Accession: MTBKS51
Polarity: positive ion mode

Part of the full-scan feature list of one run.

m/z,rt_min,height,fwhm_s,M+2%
784.627,17.34,4.5e1,5,-
638.631,17.35,1.5e2,7,-
904.676,17.35,1.4e2,5,-
613.525,17.35,1.3e2,5,-
439.391,17.35,1.2e2,16,-
704.688,17.35,1.1e2,4,-
665.630,17.35,1.1e2,4,-
569.460,17.35,9.4e1,7,-
541.541,17.35,9.3e1,6,-
527.528,17.35,9.0e1,25,-
570.586,17.35,7.2e1,16,-
612.166,17.35,6.7e1,5,-
645.489,17.35,5.7e1,5,-
758.572,17.35,5.7e1,7,-
585.498,17.36,1.4e2,15,-
527.420,17.36,1.3e2,19,-
487.383,17.36,1.3e2,4,-
484.481,17.36,1.2e2,99,-
645.587,17.36,1.1e2,7,-
541.429,17.36,1.0e2,6,-
383.332,17.36,1.0e2,13,-
677.663,17.36,7.4e1,5,-
918.689,17.36,7.4e1,9,-
486.489,17.36,4.7e1,5,-
395.332,17.37,1.1e2,28,-
702.670,17.37,9.9e1,5,-
489.333,17.37,9.4e1,4,-
832.223,17.37,8.1e1,19,-
465.410,17.38,1.5e2,3,-
702.524,17.38,1.4e2,3,-
543.448,17.38,1.4e2,15,-
647.615,17.38,1.2e2,6,-
475.386,17.38,1.2e2,7,-
663.638,17.38,1.0e2,6,-
673.625,17.38,9.2e1,5,-
616.453,17.38,9.0e1,9,-
675.648,17.38,6.8e1,4,-
698.216,17.38,6.4e1,3,-
458.365,17.38,5.8e1,7,-
427.389,17.38,5.4e1,4,-
453.407,17.39,1.3e2,36,-
865.615,17.39,9.0e1,5,-
584.603,17.39,7.9e1,11,-
559.485,17.39,1.4e2,5,-
821.577,17.39,1.3e2,4,-
568.465,17.39,1.2e2,12,-
639.645,17.39,7.8e1,8,-
412.385,17.39,7.7e1,3,-
919.700,17.39,4.8e1,5,-
589.534,17.40,1.5e2,10,-
704.678,17.40,1.1e2,13,-
740.632,17.40,9.7e1,7,-
691.661,17.40,7.8e1,9,-
833.221,17.40,6.5e1,13,-
703.670,17.40,5.8e1,7,-
707.473,17.40,5.6e1,8,-
678.655,17.41,1.5e2,3,-
671.578,17.41,1.2e2,18,-
786.632,17.41,9.3e1,4,-
637.518,17.41,7.9e1,4,-
472.382,17.41,7.7e1,7,-
431.329,17.41,7.2e1,20,-
514.522,17.41,6.5e1,15,-
830.648,17.41,5.8e1,4,-
182.191,17.41,4.3e1,5,-
777.555,17.42,1.4e2,5,-
599.515,17.42,1.3e2,12,-
611.624,17.42,9.0e1,5,-
405.314,17.42,8.7e1,17,-
860.648,17.42,8.2e1,6,-
768.648,17.42,8.1e1,4,-
705.692,17.42,6.6e1,10,-
660.492,17.42,6.2e1,10,-
497.380,17.42,4.9e1,7,-
349.283,17.42,4.5e1,4,-
422.365,17.43,1.3e2,26,-
448.384,17.43,1.2e2,22,-
426.397,17.43,9.9e1,4,-
659.501,17.43,9.5e1,13,-
500.407,17.43,9.3e1,29,-
623.508,17.43,7.8e1,8,-
412.379,17.43,6.6e1,6,-
732.717,17.43,6.5e1,4,-
427.399,17.43,5.9e1,6,-
369.319,17.43,5.0e1,5,-
413.383,17.43,4.8e1,4,-
949.708,17.43,4.2e1,4,-
635.616,17.44,1.5e2,5,-
569.571,17.44,1.1e2,18,-
652.549,17.44,9.2e1,13,-
568.459,17.44,9.2e1,10,-
619.440,17.44,6.2e1,6,-
904.709,17.44,5.8e1,6,-
719.531,17.44,5.7e1,3,-
804.607,17.44,4.8e1,4,-
717.691,17.44,4.5e1,7,-
543.445,17.45,1.4e2,6,-
647.605,17.45,1.3e2,15,-
649.632,17.45,1.3e2,6,-
639.632,17.45,9.0e1,4,-
756.632,17.45,9.0e1,4,-
625.519,17.45,8.4e1,4,-
730.573,17.45,8.3e1,7,-
500.416,17.45,8.1e1,6,-
904.693,17.45,7.7e1,5,-
398.366,17.45,6.9e1,9,-
725.616,17.45,6.4e1,6,-
418.327,17.45,5.5e1,7,-
503.417,17.45,1.4e2,11,-
733.547,17.45,1.4e2,7,-
689.519,17.45,1.3e2,4,-
391.285,17.45,1.3e2,14,-
726.625,17.45,1.2e2,15,-
453.411,17.45,1.2e2,3,-
673.615,17.45,1.1e2,5,-
666.575,17.45,1.1e2,3,-
273.167,17.45,1.1e2,39,-
747.570,17.45,9.2e1,4,-
555.441,17.45,8.7e1,6,-
384.348,17.45,6.3e1,36,-
381.322,17.45,6.1e1,7,-
526.418,17.46,1.5e2,13,-
702.537,17.46,1.2e2,5,-
682.609,17.46,1.1e2,9,-
468.372,17.46,1.0e2,4,-
409.346,17.46,9.6e1,13,-
417.307,17.46,8.9e1,8,-
715.562,17.46,7.0e1,8,-
751.507,17.46,5.9e1,9,-
653.675,17.46,4.6e1,4,-
746.710,17.46,4.4e1,4,-
621.404,17.46,3.9e1,4,-
519.457,17.47,1.6e2,6,-
583.463,17.47,1.1e2,6,-
541.538,17.47,1.0e2,17,-
645.480,17.47,9.9e1,6,-
638.542,17.47,9.9e1,6,-
393.316,17.47,9.0e1,8,-
694.705,17.47,7.3e1,7,-
486.495,17.47,4.8e1,5,-
655.563,17.48,1.3e2,5,-
661.622,17.48,1.0e2,3,-
406.335,17.48,7.0e1,7,-
313.236,17.48,7.0e1,10,-
511.387,17.48,5.3e1,9,-
413.379,17.48,5.1e1,6,-
367.307,17.48,4.4e1,4,-
643.552,17.49,1.5e2,6,-
483.455,17.49,1.1e2,10,-
610.506,17.49,9.7e1,9,-
661.467,17.49,6.8e1,4,-
707.493,17.49,6.5e1,6,-
597.497,17.50,1.5e2,9,-
688.641,17.50,1.4e2,7,-
658.501,17.50,1.3e2,7,-
555.554,17.50,9.5e1,15,-
435.360,17.50,7.6e1,8,-
382.333,17.50,6.5e1,12,-
694.587,17.50,6.1e1,4,-
673.511,17.50,5.8e1,6,-
473.365,17.50,1.4e2,27,-
613.514,17.50,1.4e2,16,-
657.569,17.50,1.4e2,10,-
701.587,17.50,1.3e2,4,-
499.394,17.50,1.0e2,8,-
434.362,17.50,1.0e2,4,-
486.393,17.50,9.8e1,12,-
616.445,17.50,7.6e1,5,-
788.595,17.50,6.6e1,10,-
516.440,17.51,1.6e2,44,-
672.626,17.51,1.4e2,4,-
447.360,17.51,1.2e2,22,-
651.640,17.51,1.1e2,10,-
459.350,17.51,1.1e2,3,-
659.608,17.51,9.1e1,5,-
675.642,17.51,8.4e1,10,-
732.709,17.51,5.2e1,7,-
495.456,17.52,1.5e2,4,-
688.650,17.52,1.3e2,9,-
696.609,17.52,1.1e2,10,-
395.330,17.52,1.1e2,22,-
426.392,17.52,1.0e2,6,-
746.557,17.52,1.0e2,11,-
625.626,17.52,9.5e1,8,-
672.508,17.52,8.0e1,9,-
584.603,17.52,7.7e1,3,-
541.426,17.52,7.7e1,6,-
790.584,17.52,7.5e1,6,-
730.688,17.52,6.7e1,2,-
760.573,17.52,6.1e1,9,-
716.542,17.52,5.7e1,7,-
758.581,17.52,5.1e1,4,-
598.515,17.53,1.5e2,8,-
465.407,17.53,1.5e2,11,-
692.657,17.53,1.4e2,6,-
488.400,17.53,1.2e2,5,-
637.630,17.53,1.2e2,17,-
460.377,17.53,9.4e1,14,-
446.352,17.53,9.3e1,4,-
442.428,17.53,7.9e1,11,-
412.386,17.53,7.2e1,2,-
398.362,17.53,6.7e1,4,-
752.636,17.53,6.2e1,5,-
383.335,17.53,5.8e1,7,-
457.340,17.53,5.5e1,3,-
717.679,17.53,4.2e1,3,-
629.549,17.54,1.4e2,8,-
489.402,17.54,1.3e2,8,-
672.614,17.54,1.3e2,4,-
712.614,17.54,1.3e2,26,-
514.421,17.54,1.2e2,11,-
649.622,17.54,1.2e2,2,-
420.347,17.54,1.0e2,17,-
740.643,17.54,8.9e1,8,-
570.577,17.54,7.9e1,5,-
788.608,17.54,6.2e1,9,-
338.334,17.54,5.7e1,3,-
619.431,17.54,5.5e1,4,-
458.359,17.54,5.4e1,3,-
528.548,17.54,5.2e1,6,-
678.658,17.55,1.5e2,4,-
559.478,17.55,1.4e2,12,-
585.491,17.55,1.3e2,5,-
425.369,17.55,1.2e2,3,-
665.658,17.55,8.9e1,7,-
639.530,17.55,8.6e1,2,-
706.699,17.55,8.4e1,5,-
582.470,17.55,8.1e1,4,-
691.661,17.55,7.9e1,7,-
719.539,17.55,7.0e1,5,-
427.390,17.55,6.6e1,9,-
539.410,17.55,6.2e1,4,-
547.490,17.56,1.5e2,13,-
626.546,17.56,1.3e2,4,-
610.176,17.56,5.2e1,7,-
349.289,17.56,4.6e1,8,-
545.465,17.56,1.5e2,15,-
517.437,17.56,1.4e2,5,-
702.530,17.56,1.2e2,5,-
462.400,17.56,1.2e2,4,-
700.653,17.56,9.6e1,7,-
639.654,17.56,5.5e1,5,-
352.302,17.56,4.9e1,3,-
657.554,17.57,1.3e2,5,-
380.324,17.57,9.6e1,19,-
773.585,17.57,5.7e1,6,-
731.685,17.57,4.4e1,4,-
668.601,17.58,1.5e2,3,-
470.457,17.58,1.3e2,7,-
613.523,17.58,1.3e2,5,-
426.396,17.58,9.2e1,3,-
673.618,17.58,8.8e1,9,-
523.847,17.58,7.9e1,17,-
495.453,17.59,1.6e2,7,-
623.604,17.59,1.4e2,8,-
663.640,17.59,1.1e2,10,-
666.569,17.59,9.0e1,9,-
411.359,17.59,8.7e1,17,-
542.560,17.59,5.5e1,3,-
414.401,17.59,4.9e1,7,-
587.511,17.60,1.3e2,6,-
273.168,17.60,1.3e2,12,-
540.439,17.60,8.9e1,4,-
429.313,17.61,1.1e2,40,-
577.393,17.61,8.4e1,6,-
663.458,17.61,8.2e1,16,-
790.227,17.61,6.8e1,2,-
385.288,17.61,5.8e1,5,-
145.988,17.61,5.4e1,3,-
499.504,17.61,5.0e1,5,-
457.350,17.61,4.9e1,5,-
690.523,17.61,4.4e1,8,-
599.513,17.61,1.3e2,4,-
313.234,17.61,9.3e1,20,-
679.669,17.61,7.4e1,8,-
737.573,17.61,7.1e1,4,-
714.672,17.61,6.1e1,5,-
755.613,17.61,6.0e1,5,-
561.399,17.61,5.1e1,5,-
487.376,17.62,1.6e2,18,-
609.588,17.62,1.5e2,4,-
402.292,17.62,6.6e1,14,-
647.484,17.62,5.7e1,3,-
443.328,17.63,1.3e2,14,-
712.608,17.63,1.2e2,4,-
668.585,17.63,1.2e2,7,-
533.360,17.63,1.1e2,6,-
217.106,17.63,1.1e2,39,-
446.343,17.63,1.0e2,5,-
575.408,17.63,9.4e1,5,-
541.532,17.63,8.9e1,4,-
599.505,17.64,1.4e2,15,-
654.562,17.64,1.3e2,5,-
439.389,17.64,1.2e2,10,-
675.515,17.64,9.5e1,8,-
663.466,17.64,8.9e1,15,-
697.603,17.64,8.0e1,7,-
416.305,17.64,4.2e1,4,-
728.624,17.65,1.2e2,5,-
583.474,17.65,1.0e2,6,-
619.447,17.65,9.0e1,6,-
789.588,17.65,4.8e1,7,-
649.621,17.66,1.3e2,11,-
501.400,17.66,1.1e2,6,-
406.328,17.66,6.0e1,6,-
532.355,17.66,6.0e1,4,-
595.584,17.67,1.6e2,6,-
499.494,17.67,5.0e1,5,-
367.314,17.67,4.9e1,3,-
645.585,17.67,1.2e2,9,-
448.380,17.67,1.1e2,15,-
514.424,17.67,1.1e2,11,-
597.486,17.67,1.0e2,5,-
394.336,17.67,9.2e1,8,-
393.319,17.67,8.0e1,4,-
368.308,17.67,7.0e1,9,-
726.630,17.68,1.3e2,15,-
540.431,17.68,1.1e2,9,-
472.373,17.68,7.1e1,12,-
442.426,17.68,6.7e1,7,-
455.330,17.68,6.5e1,5,-
760.569,17.68,6.2e1,4,-
557.453,17.69,1.5e2,6,-
559.483,17.69,1.5e2,8,-
633.597,17.69,1.4e2,7,-
461.375,17.69,1.3e2,28,-
652.644,17.69,1.3e2,5,-
474.393,17.69,1.3e2,28,-
486.396,17.69,1.2e2,8,-
655.566,17.69,1.1e2,6,-
500.413,17.69,9.9e1,11,-
713.600,17.69,9.9e1,7,-
460.371,17.69,8.8e1,7,-
412.378,17.69,8.0e1,8,-
693.682,17.69,6.8e1,4,-
817.623,17.69,5.0e1,10,-
619.583,17.70,1.6e2,10,-
543.444,17.70,1.5e2,10,-
623.615,17.70,1.5e2,11,-
512.401,17.70,1.2e2,20,-
582.476,17.70,1.0e2,4,-
652.558,17.70,8.4e1,6,-
441.410,17.70,7.8e1,5,-
511.395,17.70,7.8e1,6,-
732.587,17.70,7.7e1,3,-
639.641,17.70,7.2e1,5,-
542.560,17.70,7.1e1,4,-
458.358,17.70,7.0e1,6,-
338.339,17.70,6.0e1,13,-
676.653,17.71,1.6e2,7,-
451.391,17.71,1.5e2,11,-
581.574,17.71,1.5e2,3,-
481.443,17.71,1.4e2,11,-
654.585,17.71,1.4e2,3,-
502.431,17.71,1.2e2,5,-
459.349,17.71,1.1e2,7,-
611.608,17.71,1.1e2,8,-
435.367,17.71,1.1e2,21,-
569.468,17.71,1.0e2,9,-
665.651,17.71,9.5e1,9,-
724.639,17.71,8.4e1,5,-
730.685,17.71,8.3e1,5,-
773.588,17.71,5.1e1,4,-
322.296,17.71,5.1e1,3,-
658.612,17.72,1.5e2,7,-
617.562,17.72,1.5e2,7,-
515.421,17.72,1.4e2,26,-
417.307,17.72,9.0e1,8,-
426.399,17.72,8.7e1,7,-
584.594,17.72,8.1e1,6,-
554.443,17.72,7.3e1,7,-
748.600,17.72,6.7e1,3,-
495.458,17.72,1.6e2,8,-
672.620,17.72,1.6e2,8,-
643.556,17.72,1.3e2,8,-
443.331,17.72,1.2e2,5,-
669.565,17.72,1.2e2,9,-
597.604,17.72,1.0e2,9,-
623.509,17.72,9.0e1,5,-
391.285,17.72,8.8e1,6,-
675.642,17.72,8.7e1,6,-
707.487,17.72,6.4e1,8,-
336.291,17.72,5.2e1,8,-
511.487,17.73,1.6e2,6,-
664.657,17.73,1.5e2,4,-
499.395,17.73,1.5e2,10,-
462.393,17.73,1.4e2,18,-
682.611,17.73,1.3e2,11,-
409.349,17.73,1.2e2,18,-
469.434,17.73,1.1e2,6,-
379.303,17.73,9.3e1,19,-
581.471,17.73,8.9e1,4,-
555.564,17.73,8.3e1,5,-
741.631,17.73,7.5e1,7,-
497.375,17.73,6.7e1,6,-
679.677,17.73,6.6e1,4,-
528.537,17.73,6.5e1,5,-
690.520,17.73,5.6e1,5,-
392.312,17.73,5.6e1,13,-
367.321,17.73,5.4e1,6,-
